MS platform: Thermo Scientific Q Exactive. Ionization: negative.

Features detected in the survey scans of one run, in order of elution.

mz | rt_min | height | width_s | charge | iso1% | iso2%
404.044 | 7.61 | 4.1e4 | 11 | - | - | -
272.089 | 7.62 | 2.2e5 | 12 | 1 | 11 | -
72.993 | 7.62 | 1.9e5 | 15 | - | - | -
236.988 | 7.62 | 1.9e5 | 10 | - | - | -
350.040 | 7.62 | 1.8e5 | 17 | 1 | 14 | -
321.087 | 7.62 | 1.5e5 | 20 | - | - | -
279.035 | 7.62 | 1.4e5 | 8 | - | - | -
136.024 | 7.62 | 1.2e5 | 12 | - | - | -
159.011 | 7.62 | 8.9e4 | 10 | - | - | -
432.043 | 7.62 | 6.6e4 | 15 | - | - | -
235.992 | 7.62 | 6.2e4 | 7 | - | - | -
217.992 | 7.62 | 5.8e4 | 13 | - | - | -
657.124 | 7.62 | 5.5e4 | 9 | - | - | -
613.160 | 7.62 | 5.2e4 | 9 | - | - | -
275.022 | 7.62 | 3.1e4 | 6 | - | - | -
410.062 | 7.63 | 1.0e5 | 15 | - | - | -
635.142 | 7.63 | 6.6e4 | 10 | - | - | -
125.950 | 7.63 | 4.2e4 | 15 | - | - | -
353.149 | 7.63 | 3.9e4 | 23 | - | - | -
333.156 | 7.63 | 3.2e4 | 153 | - | - | -
95.952 | 7.64 | 1.1e5 | 21 | - | - | -
372.022 | 7.64 | 4.6e4 | 20 | - | - | -
305.056 | 7.64 | 3.1e4 | 20 | - | - | -
305.906 | 7.65 | 9.0e4 | 14 | - | - | -
115.044 | 7.65 | 3.9e4 | 12 | - | - | -
224.068 | 7.65 | 3.8e4 | 22 | - | - | -
426.026 | 7.65 | 3.8e4 | 8 | - | - | -
157.123 | 7.67 | 1.8e5 | 542 | - | - | -
211.134 | 7.67 | 3.3e4 | 161 | - | - | -
306.250 | 7.68 | 6.6e4 | 7 | - | - | -
305.161 | 7.68 | 3.4e4 | 66 | - | - | -
118.005 | 7.68 | 3.1e4 | 100 | - | - | -
140.964 | 7.69 | 2.9e5 | 4 | - | - | -
79.957 | 7.69 | 1.5e5 | 27 | - | - | -
111.947 | 7.69 | 5.2e4 | 19 | - | - | -
100.004 | 7.70 | 8.3e4 | 35 | - | - | -
410.563 | 7.70 | 3.0e4 | 11 | - | - | -
88.040 | 7.72 | 1.9e5 | 26 | - | - | -
171.139 | 7.72 | 1.2e5 | 547 | - | - | -
140.963 | 7.72 | 3.4e5 | 5 | - | - | -
